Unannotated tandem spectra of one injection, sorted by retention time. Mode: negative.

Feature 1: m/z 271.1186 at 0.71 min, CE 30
59.0139 100
69.0323 25
87.0088 35
90.9142 24
271.1210 56

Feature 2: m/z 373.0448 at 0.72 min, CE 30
59.0137 26
99.0457 5
127.0016 16
127.1464 5
141.0175 11
150.9900 5
183.1185 5
192.8805 5
225.0083 20
357.0139 100

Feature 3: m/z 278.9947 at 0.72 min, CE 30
59.0138 83
95.8811 36
112.1238 39
115.0404 100
221.0839 59

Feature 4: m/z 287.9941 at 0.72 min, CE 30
59.0138 100
198.8773 18

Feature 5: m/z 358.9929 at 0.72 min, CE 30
59.0138 100
61.9884 31
98.8907 15
104.1377 14
115.0409 22
358.9925 85

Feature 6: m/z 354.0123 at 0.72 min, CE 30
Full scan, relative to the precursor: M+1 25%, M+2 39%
59.0138 100
104.0022 61
139.1765 52
142.0255 57
318.2255 56

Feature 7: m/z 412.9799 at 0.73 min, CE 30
59.0139 100
73.0071 34
115.0397 37
159.0664 30
352.9189 30

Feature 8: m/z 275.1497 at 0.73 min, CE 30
59.0139 100
99.0450 25
177.0446 19
193.0902 27
275.1514 43

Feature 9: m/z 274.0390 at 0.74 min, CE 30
59.0138 100
61.6020 28
78.1595 32
274.0402 99

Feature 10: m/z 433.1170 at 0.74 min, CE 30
59.0139 80
79.0668 25
87.0090 51
112.9854 44
143.0717 31
284.9753 100
351.2039 94
370.3235 29
397.8132 27

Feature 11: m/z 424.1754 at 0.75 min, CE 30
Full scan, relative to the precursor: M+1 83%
72.9214 82
76.0020 84
93.0240 86
103.8563 88
105.8812 93
255.2108 93
303.2242 100

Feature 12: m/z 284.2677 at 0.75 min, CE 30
56.0301 8
59.0138 94
186.0859 9
284.2677 100

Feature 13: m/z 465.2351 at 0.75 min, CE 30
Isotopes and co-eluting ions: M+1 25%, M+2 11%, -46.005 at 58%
169.0506 7
221.0831 20
333.1941 31
366.3809 10
465.2357 100

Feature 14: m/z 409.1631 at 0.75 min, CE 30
83.4270 36
89.0246 47
122.4034 38
130.0877 100
131.7037 38
138.3368 32

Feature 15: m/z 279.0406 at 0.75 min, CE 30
59.0139 100
115.0402 37
146.0830 39

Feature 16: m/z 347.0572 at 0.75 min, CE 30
59.0139 100
87.0453 22
88.0955 13
287.1101 14

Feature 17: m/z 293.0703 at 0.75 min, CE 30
59.0140 26
84.9107 16
211.1334 18
293.0701 100

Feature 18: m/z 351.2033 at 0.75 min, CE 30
59.0138 6
70.0928 3
74.0733 3
141.0340 3
187.9022 3
351.2040 100

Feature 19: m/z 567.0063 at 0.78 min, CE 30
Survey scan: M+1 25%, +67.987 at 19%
141.0173 100
324.7864 25
333.7881 24
455.8394 25

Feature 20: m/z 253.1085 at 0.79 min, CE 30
171.1031 34
209.1544 100

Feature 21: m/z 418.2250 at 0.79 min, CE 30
59.0138 100
90.0245 27
97.8970 34
205.8128 31

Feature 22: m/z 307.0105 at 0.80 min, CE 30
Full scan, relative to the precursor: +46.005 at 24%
54.0115 14
59.0140 50
151.9750 14
225.0076 100

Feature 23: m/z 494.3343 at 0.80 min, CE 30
61.9885 32
88.0271 22
90.1734 23
92.2183 23
96.4372 24
97.3390 22
193.7027 24
494.3346 100

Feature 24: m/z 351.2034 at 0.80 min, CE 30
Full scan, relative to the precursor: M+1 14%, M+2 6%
59.0137 100
74.9404 83
171.5644 77
277.5510 92

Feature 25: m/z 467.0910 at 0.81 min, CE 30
59.0140 56
157.0324 32
179.8371 32
221.0821 100
245.1100 90

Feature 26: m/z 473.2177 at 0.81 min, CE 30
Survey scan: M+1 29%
59.0139 100

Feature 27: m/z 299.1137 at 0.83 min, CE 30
59.0138 10
113.0605 2
143.9008 1
150.9888 7
208.2550 1
208.9762 4
217.0024 6
266.9636 5
279.7745 1
281.0159 4
282.9952 100
283.9952 8

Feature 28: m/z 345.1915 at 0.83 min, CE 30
53.3912 7
54.4874 7
55.2683 9
59.0137 100
87.0090 12
156.7041 7
317.8640 8

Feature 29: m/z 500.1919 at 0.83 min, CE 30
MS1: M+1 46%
72.0640 42
84.9807 43
221.0823 100
227.9636 50

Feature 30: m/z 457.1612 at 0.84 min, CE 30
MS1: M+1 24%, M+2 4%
59.0138 18
92.0504 3
136.0405 100
137.0437 1

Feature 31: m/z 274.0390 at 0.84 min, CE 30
56.9001 5
59.0137 15
274.0392 100

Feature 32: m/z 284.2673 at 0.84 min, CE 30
59.0138 100
138.1538 8
225.0079 7
284.2678 59

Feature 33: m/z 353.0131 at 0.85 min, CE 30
59.0139 100
74.0180 35
261.1071 34
299.0266 88

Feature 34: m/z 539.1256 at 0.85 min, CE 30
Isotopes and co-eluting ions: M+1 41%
61.9884 20
71.0507 24
141.0171 28
221.0825 100
261.2961 20
265.1751 19
280.7166 17
299.0244 41
490.5715 20

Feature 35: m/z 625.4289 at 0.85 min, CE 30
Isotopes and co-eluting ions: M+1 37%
100.9338 12
111.6573 12
165.2940 12
173.3332 14
180.0223 12
242.6561 16
625.4315 100

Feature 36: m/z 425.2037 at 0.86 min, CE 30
59.0138 90
61.9883 100
87.0085 56
111.9169 42
112.9857 93
168.9033 43
190.2153 44
353.2499 44
425.2065 83

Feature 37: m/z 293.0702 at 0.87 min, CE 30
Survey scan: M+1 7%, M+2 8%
59.0138 3
123.1077 1
193.1608 2
221.1543 2
236.1063 4
293.0702 100

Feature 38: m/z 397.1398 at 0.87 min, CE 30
59.0137 70
136.0401 100
277.1234 34

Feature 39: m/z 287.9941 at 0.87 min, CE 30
59.0138 100
128.9728 7
138.8618 6
156.0190 6
182.2128 8
227.9756 7
264.2522 7

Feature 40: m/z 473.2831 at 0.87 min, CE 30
59.0138 100
473.2839 6

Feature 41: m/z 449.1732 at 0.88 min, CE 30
55.3813 49
61.8605 41
61.9886 48
62.3269 48
66.1633 43
79.8031 45
81.3048 40
87.0088 100
131.7834 45

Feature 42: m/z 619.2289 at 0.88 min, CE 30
115.8793 66
198.0158 76
304.1509 98
565.2682 100

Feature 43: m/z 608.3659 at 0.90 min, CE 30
73.5502 19
91.1652 18
517.3420 16
608.3653 100

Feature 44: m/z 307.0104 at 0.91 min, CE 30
53.9252 37
59.0138 88
225.0082 100
245.1906 29

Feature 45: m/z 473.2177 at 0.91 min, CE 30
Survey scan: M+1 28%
59.0139 100

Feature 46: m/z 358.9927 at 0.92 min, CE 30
59.0138 59
75.9281 4
87.0093 6
217.0037 7
299.0264 18
342.9639 20
358.9929 100

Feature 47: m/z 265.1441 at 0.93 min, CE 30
62.0400 1
96.9604 9
130.9648 1
203.1431 2
265.1477 100

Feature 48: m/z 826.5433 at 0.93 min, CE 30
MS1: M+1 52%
87.3891 92
98.9492 100
110.7013 80

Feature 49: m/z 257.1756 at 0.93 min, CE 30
57.0345 77
59.0139 100
87.0085 60
153.0919 84
197.0835 41
238.8523 47
257.1776 86

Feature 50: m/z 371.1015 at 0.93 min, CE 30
59.0138 17
242.9918 3
293.0278 4
293.0703 100
294.0723 5
353.0367 35

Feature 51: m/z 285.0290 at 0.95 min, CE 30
59.0138 100
87.0081 8
183.1033 6
225.0094 13

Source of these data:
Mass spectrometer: Thermo Orbitrap ID-X Tribrid
Preparation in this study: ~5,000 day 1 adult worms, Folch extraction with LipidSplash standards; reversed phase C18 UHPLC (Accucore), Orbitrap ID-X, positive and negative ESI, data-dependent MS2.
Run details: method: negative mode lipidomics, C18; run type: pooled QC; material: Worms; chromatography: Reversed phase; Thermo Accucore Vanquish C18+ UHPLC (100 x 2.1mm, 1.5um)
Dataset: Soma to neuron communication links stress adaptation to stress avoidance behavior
